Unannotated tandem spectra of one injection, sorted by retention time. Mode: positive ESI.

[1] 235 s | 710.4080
peakList = [
    (199.1058, 20),
    (215.1379, 100),
    (227.1005, 18),
    (272.1593, 50),
    (280.1656, 39),
    (308.1605, 21),
    (326.1703, 30),
    (385.2453, 21),
    (393.2494, 21),
    (421.2486, 19),
    (439.2563, 34),
    (478.2684, 21),
    (496.2777, 31),
    (710.4123, 78)
]

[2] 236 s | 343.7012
peakList = [
    (112.0860, 41),
    (113.0725, 11),
    (120.0787, 18),
    (127.0857, 20),
    (155.0806, 27),
    (157.1071, 15),
    (169.1072, 83),
    (186.1338, 54),
    (197.1016, 42),
    (214.1284, 100),
    (215.1318, 17),
    (217.1339, 25),
    (229.1516, 31),
    (311.1782, 16)
]

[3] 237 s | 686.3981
peakList = [
    (157.1037, 4),
    (169.1068, 6),
    (197.1002, 6),
    (215.1404, 3),
    (229.1531, 13),
    (230.1133, 3),
    (243.1321, 3),
    (413.2282, 5),
    (556.2872, 3),
    (573.3175, 5),
    (574.3209, 3),
    (669.3758, 10),
    (670.3785, 3),
    (686.4024, 100)
]

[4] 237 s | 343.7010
peakList = [
    (112.0851, 45),
    (113.0694, 12),
    (127.0845, 28),
    (140.0786, 13),
    (154.0954, 13),
    (155.0797, 34),
    (157.1065, 15),
    (169.1063, 97),
    (186.1324, 56),
    (197.1009, 59),
    (214.1275, 100),
    (217.1301, 26),
    (229.1523, 26),
    (311.1783, 16)
]

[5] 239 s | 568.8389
peakList = [
    (115.0844, 3),
    (129.0997, 5),
    (133.0591, 5),
    (198.1223, 6),
    (213.0864, 18),
    (226.1180, 32),
    (227.1226, 4),
    (230.1127, 100),
    (231.1152, 10),
    (243.1342, 4),
    (339.2024, 19),
    (440.2527, 4),
    (468.2471, 29),
    (469.2523, 7)
]

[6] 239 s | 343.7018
peakList = [
    (112.0847, 61),
    (120.0787, 13),
    (127.0841, 25),
    (154.0949, 13),
    (155.0795, 34),
    (157.1069, 20),
    (169.1066, 100),
    (186.1334, 52),
    (197.1025, 49),
    (214.1276, 98),
    (215.1296, 16),
    (217.1315, 37),
    (229.1512, 36),
    (311.1820, 18)
]

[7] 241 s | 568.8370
peakList = [
    (129.1001, 7),
    (133.0584, 6),
    (198.1219, 7),
    (213.0852, 19),
    (226.1168, 42),
    (227.1191, 5),
    (230.1117, 100),
    (231.1141, 11),
    (243.1342, 5),
    (339.2008, 21),
    (440.2498, 4),
    (468.2445, 33),
    (469.2463, 9),
    (553.3340, 4)
]

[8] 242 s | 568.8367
peakList = [
    (115.0847, 4),
    (129.1015, 6),
    (133.0601, 4),
    (186.1217, 5),
    (198.1228, 7),
    (213.0850, 19),
    (226.1171, 39),
    (230.1115, 100),
    (231.1142, 11),
    (243.1343, 6),
    (339.2008, 25),
    (440.2467, 5),
    (468.2441, 33),
    (469.2467, 9)
]

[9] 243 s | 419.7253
peakList = [
    (127.0855, 17),
    (155.0799, 100),
    (156.0818, 12),
    (183.1471, 70),
    (213.0859, 32),
    (217.1319, 80),
    (230.1115, 94),
    (240.1696, 24),
    (245.1266, 48),
    (252.1318, 49),
    (337.2217, 66),
    (338.2264, 12),
    (365.2166, 24),
    (399.2011, 28)
]

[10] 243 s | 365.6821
peakList = [
    (120.0798, 26),
    (129.0961, 7),
    (130.0848, 29),
    (147.1098, 25),
    (167.0806, 85),
    (168.0821, 7),
    (215.0881, 7),
    (217.1299, 32),
    (227.1528, 10),
    (244.1638, 100),
    (245.1266, 8),
    (245.1632, 14),
    (247.0941, 7),
    (257.0943, 8)
]

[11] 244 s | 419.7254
peakList = [
    (120.0785, 11),
    (127.0854, 14),
    (155.0796, 100),
    (183.1475, 53),
    (213.0858, 28),
    (217.1320, 61),
    (230.1117, 64),
    (240.1690, 19),
    (245.1270, 36),
    (252.1321, 26),
    (302.1492, 10),
    (337.2212, 42),
    (365.2178, 12),
    (399.2007, 18)
]

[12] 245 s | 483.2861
peakList = [
    (155.0789, 9),
    (169.1319, 7),
    (183.1466, 29),
    (195.1108, 10),
    (211.1428, 28),
    (215.1375, 100),
    (216.1397, 16),
    (294.1766, 9),
    (308.1964, 20),
    (312.1896, 8),
    (329.2152, 8),
    (391.2356, 15),
    (409.2427, 12),
    (426.2682, 11)
]

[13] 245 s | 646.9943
peakList = [
    (120.0791, 60),
    (195.1093, 38),
    (226.1167, 41),
    (235.1187, 33),
    (266.1226, 67),
    (278.1481, 55),
    (323.1679, 39),
    (331.1590, 67),
    (363.1766, 52),
    (395.2257, 32),
    (419.7198, 46),
    (428.2128, 100),
    (500.2346, 34),
    (628.2927, 44)
]

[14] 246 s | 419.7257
peakList = [
    (120.0794, 11),
    (127.0859, 15),
    (155.0799, 100),
    (183.1471, 74),
    (213.0860, 41),
    (217.1318, 71),
    (230.1122, 87),
    (240.1680, 27),
    (245.1273, 39),
    (252.1341, 28),
    (337.2209, 51),
    (365.2161, 17),
    (371.2039, 12),
    (399.2028, 25)
]

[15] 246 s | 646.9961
peakList = [
    (120.0789, 33),
    (235.1173, 28),
    (266.1231, 32),
    (278.1466, 29),
    (296.1585, 31),
    (323.1719, 33),
    (331.1610, 45),
    (363.1780, 42),
    (367.2298, 29),
    (419.7204, 31),
    (428.2120, 100),
    (558.2930, 27),
    (607.8276, 27),
    (628.2937, 30)
]

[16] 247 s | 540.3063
peakList = [
    (155.1179, 17),
    (183.1123, 14),
    (183.1489, 14),
    (200.1389, 70),
    (201.1421, 9),
    (211.1438, 11),
    (215.1384, 100),
    (216.1412, 12),
    (228.1334, 8),
    (230.1124, 9),
    (308.1973, 16),
    (391.2343, 10),
    (409.2440, 12),
    (537.3056, 15)
]

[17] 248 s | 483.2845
peakList = [
    (155.0784, 9),
    (183.1464, 36),
    (185.0921, 7),
    (195.1118, 14),
    (211.1428, 51),
    (215.1380, 100),
    (216.1418, 10),
    (230.1122, 11),
    (294.1762, 12),
    (308.1969, 22),
    (391.2316, 16),
    (409.2474, 12),
    (426.2682, 9),
    (440.2434, 9)
]

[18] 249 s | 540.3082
peakList = [
    (141.1004, 10),
    (155.1154, 21),
    (183.1107, 11),
    (183.1477, 13),
    (195.1117, 10),
    (200.1374, 74),
    (211.1438, 12),
    (215.1373, 100),
    (216.1408, 11),
    (294.1787, 9),
    (308.1965, 17),
    (391.2302, 9),
    (409.2426, 14),
    (537.3029, 14)
]

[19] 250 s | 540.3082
peakList = [
    (141.1003, 10),
    (155.1160, 19),
    (183.1116, 14),
    (183.1467, 16),
    (195.1114, 10),
    (200.1382, 73),
    (211.1428, 14),
    (215.1373, 100),
    (216.1419, 10),
    (308.1959, 20),
    (391.2314, 15),
    (409.2428, 18),
    (426.2700, 10),
    (537.3049, 14)
]

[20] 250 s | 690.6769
peakList = [
    (120.0804, 21),
    (217.0799, 21),
    (226.1166, 36),
    (235.1181, 19),
    (244.1294, 20),
    (269.1049, 32),
    (296.1615, 28),
    (323.1706, 25),
    (331.1609, 60),
    (395.2280, 19),
    (397.1656, 25),
    (428.2132, 100),
    (673.3450, 23),
    (682.3532, 25)
]

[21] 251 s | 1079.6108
peakList = [
    (308.1960, 15),
    (409.2441, 13),
    (537.3044, 11),
    (638.3494, 36),
    (639.3635, 9),
    (764.4331, 10),
    (834.4822, 8),
    (852.4824, 100),
    (853.4904, 38),
    (854.4953, 14),
    (865.4827, 39),
    (866.4855, 20),
    (867.4857, 10),
    (1079.6176, 96)
]

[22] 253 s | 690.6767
peakList = [
    (120.0789, 20),
    (226.1179, 37),
    (229.1546, 22),
    (269.1058, 25),
    (278.1473, 24),
    (296.1587, 16),
    (314.1368, 18),
    (323.1708, 17),
    (331.1599, 44),
    (363.1765, 16),
    (395.2263, 16),
    (397.1654, 24),
    (428.2126, 100),
    (682.3488, 23)
]

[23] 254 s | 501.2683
peakList = [
    (127.0855, 16),
    (136.0739, 73),
    (155.0798, 23),
    (169.1317, 46),
    (181.0954, 43),
    (197.1283, 41),
    (213.0865, 18),
    (215.1370, 100),
    (226.1186, 30),
    (230.1115, 42),
    (272.1586, 20),
    (275.1021, 15),
    (292.1275, 31),
    (421.1732, 18)
]

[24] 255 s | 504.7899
peakList = [
    (86.0949, 9),
    (133.0603, 11),
    (169.1318, 14),
    (197.1266, 14),
    (198.1247, 17),
    (213.0866, 24),
    (215.1374, 11),
    (226.1168, 53),
    (230.1118, 100),
    (307.1743, 10),
    (325.1847, 17),
    (339.2019, 32),
    (438.2673, 11),
    (468.2441, 36)
]

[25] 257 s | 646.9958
peakList = [
    (110.0710, 22),
    (120.0798, 23),
    (195.1120, 34),
    (226.1167, 26),
    (235.1178, 22),
    (266.1224, 43),
    (278.1483, 28),
    (331.1606, 41),
    (363.1759, 49),
    (395.2281, 23),
    (419.7200, 22),
    (428.2136, 100),
    (536.2463, 39),
    (617.3320, 25)
]

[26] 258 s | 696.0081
peakList = [
    (155.0808, 20),
    (217.0833, 21),
    (226.1185, 44),
    (244.1291, 28),
    (278.1466, 38),
    (296.1645, 26),
    (331.1613, 49),
    (332.1594, 21),
    (341.1777, 23),
    (395.2278, 28),
    (413.1653, 23),
    (428.2115, 100),
    (429.2109, 23),
    (454.2723, 22)
]

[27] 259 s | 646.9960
peakList = [
    (120.0776, 33),
    (212.1392, 27),
    (226.1187, 37),
    (235.1173, 26),
    (266.1246, 37),
    (278.1493, 25),
    (296.1612, 24),
    (323.1705, 26),
    (331.1619, 46),
    (363.1786, 36),
    (419.7206, 37),
    (428.2122, 100),
    (536.2462, 37),
    (616.8264, 33)
]

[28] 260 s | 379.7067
peakList = [
    (120.0786, 20),
    (141.1004, 14),
    (143.1158, 22),
    (169.0949, 13),
    (171.1103, 16),
    (183.1104, 19),
    (199.1061, 29),
    (217.1322, 100),
    (218.1333, 12),
    (227.1010, 29),
    (229.1166, 19),
    (245.1267, 43),
    (268.1636, 16),
    (344.1803, 13)
]

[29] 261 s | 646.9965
peakList = [
    (127.0848, 9),
    (155.0801, 18),
    (199.1053, 10),
    (217.1313, 17),
    (227.1021, 22),
    (229.1529, 100),
    (230.1559, 11),
    (245.1242, 11),
    (302.1458, 8),
    (344.1803, 59),
    (345.1825, 12),
    (428.2130, 10),
    (530.2975, 14),
    (588.3019, 20)
]

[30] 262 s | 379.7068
peakList = [
    (120.0826, 27),
    (141.1007, 11),
    (143.1186, 22),
    (169.0965, 16),
    (171.1133, 20),
    (183.1137, 21),
    (199.1087, 31),
    (217.1343, 100),
    (218.1373, 14),
    (227.1040, 36),
    (229.1180, 20),
    (245.1287, 38),
    (268.1671, 17),
    (344.1840, 17)
]

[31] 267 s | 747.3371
peakList = [
    (147.1107, 4),
    (215.1320, 6),
    (217.1277, 5),
    (226.1540, 19),
    (229.1544, 5),
    (232.0615, 9),
    (244.1628, 100),
    (245.1628, 21),
    (263.1435, 5),
    (329.1165, 9),
    (357.1072, 25),
    (428.2126, 4),
    (488.2727, 7),
    (747.3441, 89)
]

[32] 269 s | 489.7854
peakList = [
    (134.0721, 16),
    (173.1262, 57),
    (183.1483, 13),
    (198.1195, 21),
    (226.1199, 61),
    (229.1528, 100),
    (243.1117, 29),
    (247.1539, 27),
    (275.1448, 21),
    (326.2047, 49),
    (340.1613, 85),
    (341.1603, 16),
    (425.2531, 13),
    (453.2350, 17)
]

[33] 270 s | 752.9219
peakList = [
    (215.1379, 100),
    (216.1402, 15),
    (226.1166, 31),
    (316.1841, 14),
    (340.1621, 47),
    (425.2463, 11),
    (453.2481, 34),
    (537.3010, 12),
    (635.3571, 12),
    (636.3307, 10),
    (638.3409, 23),
    (639.3583, 10),
    (653.3501, 24),
    (654.3510, 11)
]

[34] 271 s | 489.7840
peakList = [
    (116.0706, 13),
    (120.0789, 14),
    (134.0695, 23),
    (173.1290, 57),
    (198.1232, 17),
    (226.1179, 58),
    (227.1116, 14),
    (229.1526, 100),
    (245.1270, 14),
    (247.1567, 30),
    (326.2050, 47),
    (340.1636, 70),
    (425.2512, 13),
    (453.2472, 25)
]

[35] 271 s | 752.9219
peakList = [
    (215.1366, 100),
    (216.1403, 14),
    (226.1173, 31),
    (316.1869, 20),
    (340.1609, 42),
    (341.1622, 9),
    (425.2480, 14),
    (453.2456, 27),
    (537.3008, 9),
    (635.3492, 10),
    (636.3420, 9),
    (638.3473, 19),
    (639.3556, 8),
    (653.3600, 21)
]

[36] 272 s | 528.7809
peakList = [
    (127.0839, 39),
    (141.0999, 6),
    (155.0793, 56),
    (169.0916, 8),
    (186.1217, 28),
    (217.1292, 8),
    (219.1316, 12),
    (229.1534, 100),
    (230.1545, 13),
    (284.1250, 54),
    (302.1501, 13),
    (369.2137, 13),
    (376.2223, 6),
    (397.2077, 19)
]

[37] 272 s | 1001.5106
peakList = [
    (230.1153, 9),
    (233.1287, 5),
    (261.1210, 4),
    (337.2097, 7),
    (337.2358, 7),
    (365.2216, 15),
    (440.2545, 4),
    (562.2665, 4),
    (594.3320, 26),
    (595.3326, 9),
    (741.3852, 5),
    (742.4145, 4),
    (772.4042, 11),
    (1001.5154, 100)
]

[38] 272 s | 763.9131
peakList = [
    (173.1257, 20),
    (215.1364, 100),
    (216.1406, 14),
    (226.1171, 23),
    (244.1288, 11),
    (340.1596, 31),
    (357.1986, 12),
    (357.2213, 11),
    (453.2410, 24),
    (522.2948, 9),
    (638.3414, 13),
    (653.3721, 14),
    (663.8572, 30),
    (664.3450, 18)
]

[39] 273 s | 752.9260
peakList = [
    (215.1383, 100),
    (216.1404, 12),
    (226.1170, 20),
    (230.1124, 8),
    (316.1862, 11),
    (340.1601, 38),
    (425.2520, 12),
    (453.2465, 34),
    (522.2648, 8),
    (537.3066, 11),
    (635.3533, 10),
    (638.3535, 19),
    (653.3643, 22),
    (654.3655, 8)
]

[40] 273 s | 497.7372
peakList = [
    (116.0681, 100),
    (120.0790, 15),
    (136.0733, 42),
    (185.0559, 17),
    (230.0774, 38),
    (233.1276, 33),
    (243.1069, 18),
    (244.0945, 18),
    (247.1005, 22),
    (248.0902, 21),
    (261.1202, 19),
    (358.1370, 30),
    (359.1217, 18),
    (443.1585, 16)
]

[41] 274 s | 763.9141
peakList = [
    (173.1277, 22),
    (198.1261, 13),
    (215.1392, 100),
    (226.1188, 32),
    (244.1279, 11),
    (316.1874, 15),
    (340.1649, 37),
    (341.1629, 15),
    (357.2167, 21),
    (453.2483, 19),
    (655.3523, 11),
    (663.8587, 31),
    (664.3452, 20),
    (664.8644, 12)
]

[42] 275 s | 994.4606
peakList = [
    (233.1267, 25),
    (261.1224, 70),
    (358.1361, 18),
    (376.1866, 100),
    (377.1888, 20),
    (489.2712, 21),
    (505.2051, 34),
    (506.1945, 19),
    (601.2698, 21),
    (618.2915, 64),
    (619.2827, 57),
    (620.2802, 20),
    (879.4019, 25),
    (994.4617, 39)
]

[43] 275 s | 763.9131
peakList = [
    (173.1293, 23),
    (215.1382, 100),
    (226.1192, 52),
    (230.1131, 12),
    (244.1310, 17),
    (316.1829, 11),
    (340.1646, 39),
    (357.2228, 19),
    (425.2477, 13),
    (453.2474, 15),
    (638.3610, 12),
    (653.3644, 11),
    (663.8629, 35),
    (664.3613, 30)
]

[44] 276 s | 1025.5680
peakList = [
    (245.1130, 7),
    (342.1816, 8),
    (373.1695, 6),
    (455.2658, 10),
    (583.3240, 31),
    (584.3284, 11),
    (653.4026, 8),
    (781.4603, 42),
    (782.4698, 17),
    (783.4658, 5),
    (827.4300, 100),
    (828.4336, 45),
    (829.4302, 12),
    (1025.5675, 66)
]

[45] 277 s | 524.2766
peakList = [
    (120.0799, 16),
    (171.1465, 97),
    (199.1416, 23),
    (217.1283, 31),
    (245.1131, 100),
    (246.1177, 17),
    (342.1831, 30),
    (358.2239, 15),
    (376.6809, 39),
    (377.1812, 15),
    (425.2050, 100),
    (425.7081, 37),
    (455.2754, 22),
    (508.2397, 25)
]

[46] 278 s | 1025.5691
peakList = [
    (245.1107, 8),
    (342.1827, 9),
    (355.1614, 5),
    (373.1721, 6),
    (455.2656, 11),
    (583.3260, 33),
    (584.3298, 10),
    (653.3950, 9),
    (781.4616, 45),
    (782.4622, 19),
    (827.4294, 100),
    (828.4337, 45),
    (829.4377, 11),
    (1025.5762, 81)
]

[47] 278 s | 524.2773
peakList = [
    (120.0780, 18),
    (171.1471, 81),
    (199.1404, 22),
    (217.1304, 34),
    (229.1530, 25),
    (245.1126, 91),
    (342.1763, 35),
    (376.6810, 51),
    (425.2085, 100),
    (425.7086, 56),
    (455.2680, 30),
    (472.2860, 21),
    (480.2603, 17),
    (508.2382, 30)
]

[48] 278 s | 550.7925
peakList = [
    (136.0742, 26),
    (155.0798, 33),
    (183.1472, 26),
    (213.0882, 21),
    (217.1339, 21),
    (230.1131, 100),
    (231.1136, 9),
    (235.1437, 19),
    (245.1289, 15),
    (252.1327, 17),
    (263.1360, 11),
    (337.2225, 43),
    (365.2164, 24),
    (399.2053, 10)
]

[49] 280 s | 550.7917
peakList = [
    (136.0745, 29),
    (155.0806, 30),
    (183.1485, 30),
    (213.0857, 25),
    (217.1331, 21),
    (230.1126, 100),
    (235.1448, 19),
    (245.1286, 17),
    (252.1360, 20),
    (263.1378, 10),
    (337.2233, 40),
    (338.2296, 10),
    (365.2201, 25),
    (399.2043, 10)
]

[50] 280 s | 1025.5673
peakList = [
    (245.1188, 5),
    (342.1837, 8),
    (373.1774, 5),
    (455.2718, 10),
    (583.3336, 30),
    (584.3357, 11),
    (653.4165, 8),
    (682.4042, 4),
    (781.4669, 40),
    (782.4776, 18),
    (827.4409, 100),
    (828.4446, 40),
    (829.4446, 12),
    (1025.5793, 76)
]

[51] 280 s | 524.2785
peakList = [
    (155.0766, 19),
    (171.1462, 53),
    (199.1411, 32),
    (217.1338, 26),
    (229.1546, 99),
    (245.1169, 100),
    (342.1782, 40),
    (376.6819, 55),
    (377.1830, 30),
    (425.2080, 79),
    (425.7111, 35),
    (455.2640, 30),
    (472.2851, 25),
    (508.2316, 25)
]

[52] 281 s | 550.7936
peakList = [
    (136.0746, 31),
    (155.0809, 33),
    (183.1477, 30),
    (213.0866, 22),
    (217.1323, 26),
    (230.1124, 100),
    (231.1153, 11),
    (235.1438, 19),
    (240.1690, 11),
    (245.1273, 17),
    (252.1332, 17),
    (263.1388, 10),
    (337.2222, 41),
    (365.2176, 19)
]

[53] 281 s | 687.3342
peakList = [
    (167.0804, 13),
    (184.1058, 6),
    (185.0916, 8),
    (189.0840, 7),
    (212.1014, 24),
    (217.0799, 27),
    (229.1521, 100),
    (230.1568, 14),
    (288.1134, 8),
    (309.1441, 9),
    (440.2484, 13),
    (516.2056, 7),
    (534.2156, 20),
    (647.3048, 6)
]

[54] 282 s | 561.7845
peakList = [
    (136.0760, 100),
    (155.0753, 15),
    (183.1461, 25),
    (213.0920, 14),
    (217.1312, 70),
    (230.1105, 72),
    (235.1393, 41),
    (236.1487, 13),
    (245.1223, 33),
    (252.1277, 18),
    (263.1353, 12),
    (337.2218, 31),
    (365.2176, 15),
    (430.7195, 12)
]

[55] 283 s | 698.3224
peakList = [
    (120.0812, 8),
    (167.0767, 9),
    (171.0764, 9),
    (183.1478, 10),
    (185.0876, 9),
    (189.0815, 16),
    (212.0979, 16),
    (217.0828, 31),
    (229.1531, 100),
    (230.1622, 9),
    (288.1219, 21),
    (309.1510, 10),
    (462.2316, 11),
    (534.2187, 10)
]

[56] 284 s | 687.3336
peakList = [
    (167.0801, 14),
    (184.1056, 8),
    (185.0898, 12),
    (189.0875, 7),
    (212.1017, 18),
    (217.0816, 29),
    (229.1533, 100),
    (230.1541, 12),
    (288.1198, 7),
    (309.1413, 8),
    (440.2505, 12),
    (516.1990, 8),
    (534.2156, 21),
    (535.2238, 7)
]

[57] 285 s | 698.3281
peakList = [
    (171.0787, 8),
    (183.1466, 7),
    (189.0939, 10),
    (211.1508, 10),
    (212.1032, 18),
    (217.0835, 32),
    (229.1559, 100),
    (230.1180, 9),
    (244.1301, 9),
    (288.1232, 13),
    (440.2487, 9),
    (462.2249, 12),
    (534.2307, 13),
    (555.2773, 7)
]

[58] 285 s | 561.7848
peakList = [
    (136.0741, 100),
    (155.0809, 30),
    (183.1474, 29),
    (213.0877, 33),
    (217.1318, 71),
    (218.1309, 23),
    (230.1150, 68),
    (235.1404, 64),
    (245.1289, 22),
    (263.1339, 87),
    (337.2260, 26),
    (365.2103, 23),
    (519.2515, 16),
    (527.3062, 17)
]

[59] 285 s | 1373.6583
peakList = [
    (212.0984, 14),
    (229.1550, 51),
    (440.2519, 79),
    (441.2564, 23),
    (534.2235, 20),
    (553.3417, 18),
    (624.2579, 15),
    (906.4072, 20),
    (916.3920, 13),
    (917.3962, 14),
    (934.4262, 78),
    (935.4152, 42),
    (1087.5676, 13),
    (1373.6511, 100)
]

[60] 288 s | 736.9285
peakList = [
    (116.0619, 8),
    (197.1229, 8),
    (201.1340, 5),
    (211.1421, 7),
    (213.1230, 100),
    (214.1250, 14),
    (217.1300, 18),
    (228.1337, 7),
    (244.1336, 6),
    (245.1186, 6),
    (308.1892, 6),
    (312.1981, 5),
    (360.1800, 5),
    (638.3459, 9)
]

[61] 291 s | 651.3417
peakList = [
    (110.0705, 11),
    (167.0733, 11),
    (169.1273, 7),
    (212.1001, 45),
    (215.1235, 8),
    (229.1515, 100),
    (230.1554, 14),
    (231.1671, 9),
    (309.1257, 10),
    (363.1944, 7),
    (440.2565, 13),
    (622.0413, 8),
    (636.3575, 8),
    (649.2615, 9)
]

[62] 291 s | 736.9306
peakList = [
    (110.0638, 12),
    (116.0662, 20),
    (169.1288, 12),
    (213.1198, 100),
    (214.1247, 31),
    (215.1328, 16),
    (217.1281, 19),
    (226.1194, 11),
    (245.1305, 12),
    (326.2086, 15),
    (428.2071, 15),
    (467.7615, 12),
    (509.1734, 14),
    (622.0433, 18)
]

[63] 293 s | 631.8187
peakList = [
    (133.0579, 17),
    (155.0786, 12),
    (169.1254, 15),
    (183.1507, 17),
    (213.0845, 12),
    (213.1143, 27),
    (217.1240, 19),
    (221.1295, 10),
    (230.1122, 100),
    (337.2195, 35),
    (361.1652, 12),
    (365.2162, 20),
    (453.2327, 12),
    (622.0336, 11)
]

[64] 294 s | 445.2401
peakList = [
    (120.0772, 19),
    (127.0818, 19),
    (136.0739, 77),
    (155.0773, 42),
    (217.1298, 54),
    (218.1326, 14),
    (229.1541, 100),
    (235.1417, 34),
    (245.1288, 33),
    (252.1283, 10),
    (261.1195, 11),
    (286.1749, 34),
    (383.2294, 39),
    (399.2014, 30)
]

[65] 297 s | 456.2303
peakList = [
    (118.0876, 9),
    (120.0847, 10),
    (136.0729, 100),
    (199.1055, 10),
    (217.1341, 30),
    (218.1325, 12),
    (219.1445, 12),
    (229.1502, 13),
    (235.1417, 12),
    (245.1321, 10),
    (292.1234, 14),
    (383.2223, 17),
    (405.2047, 9),
    (439.2005, 15)
]

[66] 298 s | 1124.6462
peakList = [
    (342.1798, 9),
    (344.1800, 9),
    (455.2634, 10),
    (472.2415, 10),
    (583.3249, 37),
    (584.3322, 12),
    (653.4020, 7),
    (682.3964, 5),
    (781.4632, 54),
    (782.4636, 24),
    (926.5018, 100),
    (927.5063, 50),
    (928.5129, 15),
    (1124.6414, 84)
]

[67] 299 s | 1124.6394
peakList = [
    (342.1818, 9),
    (344.1819, 10),
    (455.2644, 11),
    (472.2475, 10),
    (583.3315, 36),
    (584.3341, 12),
    (653.4070, 9),
    (781.4686, 49),
    (782.4731, 22),
    (783.4801, 6),
    (926.5090, 100),
    (927.5125, 49),
    (928.5162, 14),
    (1124.6385, 84)
]

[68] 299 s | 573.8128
peakList = [
    (171.1479, 79),
    (199.1057, 39),
    (199.1426, 35),
    (217.1313, 28),
    (227.1008, 37),
    (245.1225, 29),
    (342.1802, 31),
    (344.1838, 38),
    (426.2184, 43),
    (455.2644, 42),
    (472.2911, 27),
    (474.7429, 100),
    (475.2458, 46),
    (475.7498, 23)
]

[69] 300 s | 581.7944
peakList = [
    (171.1486, 28),
    (244.1328, 13),
    (396.2105, 28),
    (410.2011, 17),
    (419.2025, 12),
    (482.7095, 11),
    (483.2385, 23),
    (523.7612, 18),
    (524.2549, 15),
    (532.2653, 56),
    (532.7505, 28),
    (533.2602, 21),
    (573.2925, 15),
    (581.7958, 100)
]

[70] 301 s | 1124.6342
peakList = [
    (342.1797, 11),
    (344.1819, 12),
    (455.2649, 12),
    (472.2389, 13),
    (583.3253, 45),
    (584.3239, 15),
    (653.4057, 10),
    (682.3991, 6),
    (781.4612, 55),
    (782.4656, 24),
    (926.5009, 100),
    (927.5056, 48),
    (928.5036, 14),
    (1124.6346, 71)
]

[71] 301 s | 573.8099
peakList = [
    (120.0811, 20),
    (171.1489, 100),
    (199.1071, 26),
    (199.1436, 50),
    (217.1323, 43),
    (227.1019, 52),
    (245.1247, 40),
    (342.1803, 42),
    (344.1759, 37),
    (426.2188, 42),
    (427.2749, 18),
    (455.2688, 46),
    (474.7457, 96),
    (475.2472, 40)
]

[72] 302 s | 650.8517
peakList = [
    (155.0793, 11),
    (173.1256, 24),
    (183.1494, 16),
    (201.1219, 30),
    (202.1219, 10),
    (213.0865, 15),
    (230.1114, 100),
    (245.1247, 9),
    (252.1317, 13),
    (300.1844, 22),
    (337.2213, 20),
    (365.2209, 32),
    (594.3332, 16),
    (609.3198, 9)
]

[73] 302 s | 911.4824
peakList = [
    (215.1305, 66),
    (217.1172, 31),
    (229.1547, 39),
    (231.1023, 28),
    (244.1426, 36),
    (405.2076, 29),
    (649.3399, 28),
    (650.3448, 39),
    (677.7421, 27),
    (734.3149, 32),
    (798.3596, 100),
    (798.3996, 78),
    (799.3875, 36),
    (909.4897, 31)
]

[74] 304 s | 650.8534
peakList = [
    (133.0601, 10),
    (136.0715, 11),
    (155.0793, 18),
    (173.1263, 31),
    (183.1466, 15),
    (201.1222, 41),
    (213.0863, 17),
    (217.1307, 9),
    (230.1127, 100),
    (231.1126, 9),
    (245.1254, 11),
    (300.1946, 30),
    (337.2253, 35),
    (365.2182, 17)
]

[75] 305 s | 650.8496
peakList = [
    (173.1278, 21),
    (183.1504, 10),
    (201.1218, 59),
    (213.0844, 13),
    (217.1293, 10),
    (230.1118, 100),
    (231.1158, 17),
    (245.1246, 18),
    (252.1308, 15),
    (300.1927, 17),
    (337.2209, 34),
    (365.2222, 23),
    (399.2012, 10),
    (594.3242, 17)
]

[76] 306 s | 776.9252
peakList = [
    (197.1283, 10),
    (230.1113, 21),
    (245.1123, 100),
    (246.1157, 19),
    (296.1972, 16),
    (331.1614, 14),
    (342.1771, 13),
    (355.1571, 10),
    (397.2420, 10),
    (455.2665, 10),
    (583.3240, 29),
    (707.4140, 14),
    (725.4184, 17),
    (726.4274, 9)
]

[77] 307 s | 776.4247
peakList = [
    (197.1258, 16),
    (230.1093, 9),
    (245.1121, 100),
    (246.1161, 10),
    (296.1990, 14),
    (331.1600, 9),
    (342.1768, 12),
    (355.1604, 12),
    (395.2630, 10),
    (455.2670, 10),
    (583.3270, 28),
    (584.3203, 13),
    (707.4052, 12),
    (725.4177, 19)
]

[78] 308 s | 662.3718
peakList = [
    (195.1099, 6),
    (230.1115, 8),
    (245.1110, 100),
    (246.1154, 15),
    (296.1900, 9),
    (298.1734, 16),
    (342.1779, 12),
    (355.1619, 9),
    (397.2416, 29),
    (455.2626, 18),
    (496.3129, 24),
    (497.3118, 13),
    (583.3270, 23),
    (584.3276, 10)
]

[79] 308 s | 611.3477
peakList = [
    (169.1336, 14),
    (197.1269, 35),
    (198.1306, 8),
    (212.0999, 9),
    (217.1319, 9),
    (245.1119, 100),
    (246.1167, 14),
    (296.1955, 25),
    (342.1824, 28),
    (358.2085, 8),
    (395.2671, 9),
    (455.2624, 18),
    (555.3281, 8),
    (583.3240, 22)
]

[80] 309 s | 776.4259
peakList = [
    (197.1266, 9),
    (230.1104, 24),
    (245.1120, 100),
    (246.1150, 11),
    (296.1982, 22),
    (331.1548, 11),
    (342.1824, 19),
    (430.2253, 10),
    (455.2646, 12),
    (583.3231, 37),
    (624.3782, 9),
    (707.4144, 16),
    (725.4228, 15),
    (726.4235, 9)
]

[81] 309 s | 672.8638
peakList = [
    (169.1336, 25),
    (171.1119, 16),
    (197.1295, 23),
    (199.1084, 19),
    (217.1297, 16),
    (229.1540, 21),
    (235.1440, 13),
    (245.1107, 100),
    (246.1192, 21),
    (296.1972, 15),
    (298.1764, 14),
    (316.1450, 13),
    (342.1785, 24),
    (496.3124, 15)
]

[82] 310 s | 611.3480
peakList = [
    (120.0796, 9),
    (169.1314, 26),
    (183.1474, 9),
    (195.1128, 9),
    (197.1280, 30),
    (201.1206, 9),
    (245.1122, 100),
    (246.1160, 17),
    (296.1964, 23),
    (342.1812, 17),
    (395.2607, 12),
    (455.2642, 19),
    (583.3243, 20),
    (584.3198, 9)
]

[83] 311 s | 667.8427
peakList = [
    (169.1334, 6),
    (211.1391, 5),
    (213.0842, 6),
    (229.1154, 7),
    (230.1091, 5),
    (243.1321, 5),
    (244.1312, 8),
    (245.1166, 11),
    (326.1688, 9),
    (341.1785, 9),
    (455.2125, 7),
    (540.0007, 5),
    (622.0275, 100),
    (623.0295, 16)
]

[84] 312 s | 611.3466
peakList = [
    (84.0454, 12),
    (120.0770, 12),
    (169.1303, 16),
    (197.1273, 17),
    (212.1059, 15),
    (217.1308, 17),
    (219.0179, 11),
    (245.1117, 100),
    (296.1967, 13),
    (314.1880, 15),
    (357.2482, 12),
    (455.2616, 13),
    (486.2712, 11),
    (583.3292, 34)
]

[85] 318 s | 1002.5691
peakList = [
    (136.0725, 14),
    (217.1364, 12),
    (229.1484, 20),
    (261.1214, 14),
    (383.2283, 100),
    (384.2264, 17),
    (399.1998, 24),
    (473.2777, 15),
    (620.3562, 12),
    (627.3383, 47),
    (628.3506, 27),
    (790.3983, 17),
    (790.4322, 18),
    (1002.5730, 57)
]

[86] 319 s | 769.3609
peakList = [
    (146.0621, 7),
    (147.0792, 7),
    (199.1492, 9),
    (215.1390, 6),
    (230.1177, 6),
    (263.1360, 16),
    (298.1551, 6),
    (360.2041, 7),
    (509.2332, 6),
    (622.0144, 7),
    (672.3084, 7),
    (697.3118, 7),
    (727.0330, 7),
    (769.3586, 100)
]

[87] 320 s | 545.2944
peakList = [
    (120.0859, 16),
    (173.1233, 96),
    (183.1461, 21),
    (201.1205, 47),
    (211.1063, 18),
    (217.1249, 28),
    (229.1520, 100),
    (235.1297, 19),
    (245.1185, 20),
    (261.1157, 17),
    (286.1751, 47),
    (300.1959, 33),
    (383.2193, 42),
    (399.2089, 17)
]

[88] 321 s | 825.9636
peakList = [
    (199.1066, 15),
    (227.1030, 59),
    (230.1092, 20),
    (245.1284, 16),
    (296.1945, 37),
    (331.1575, 25),
    (344.1789, 100),
    (345.1727, 18),
    (555.3400, 15),
    (583.3174, 34),
    (584.3135, 16),
    (626.3434, 20),
    (707.4064, 18),
    (725.4243, 40)
]

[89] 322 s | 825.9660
peakList = [
    (197.1262, 23),
    (227.0983, 40),
    (230.1133, 46),
    (296.2007, 27),
    (331.1585, 28),
    (344.1820, 100),
    (345.1817, 27),
    (395.2670, 21),
    (455.2565, 21),
    (583.3248, 66),
    (608.3437, 18),
    (626.3453, 18),
    (707.4214, 29),
    (725.4095, 33)
]

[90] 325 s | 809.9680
peakList = [
    (197.1283, 14),
    (200.1495, 10),
    (228.1294, 11),
    (229.1574, 13),
    (263.1365, 51),
    (264.1414, 9),
    (360.1879, 100),
    (361.1883, 21),
    (459.2490, 8),
    (537.2903, 10),
    (638.3597, 18),
    (644.0203, 11),
    (690.4194, 8),
    (779.8549, 7)
]

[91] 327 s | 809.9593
peakList = [
    (126.0573, 11),
    (201.1309, 8),
    (213.1259, 16),
    (215.1516, 10),
    (228.1260, 12),
    (259.0956, 9),
    (263.1342, 45),
    (360.1873, 100),
    (361.1884, 29),
    (621.2481, 8),
    (638.3140, 9),
    (638.3751, 17),
    (644.0168, 8),
    (709.4163, 7)
]

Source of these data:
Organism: Staphylococcus aureus
Instrument: impact
Study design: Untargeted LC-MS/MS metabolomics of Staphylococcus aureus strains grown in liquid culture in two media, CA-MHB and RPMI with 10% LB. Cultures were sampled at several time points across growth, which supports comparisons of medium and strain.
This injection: method: positive polarity, MS2; medium: RPMI + 10% LB; time: 0.75 h; strain: D592
Data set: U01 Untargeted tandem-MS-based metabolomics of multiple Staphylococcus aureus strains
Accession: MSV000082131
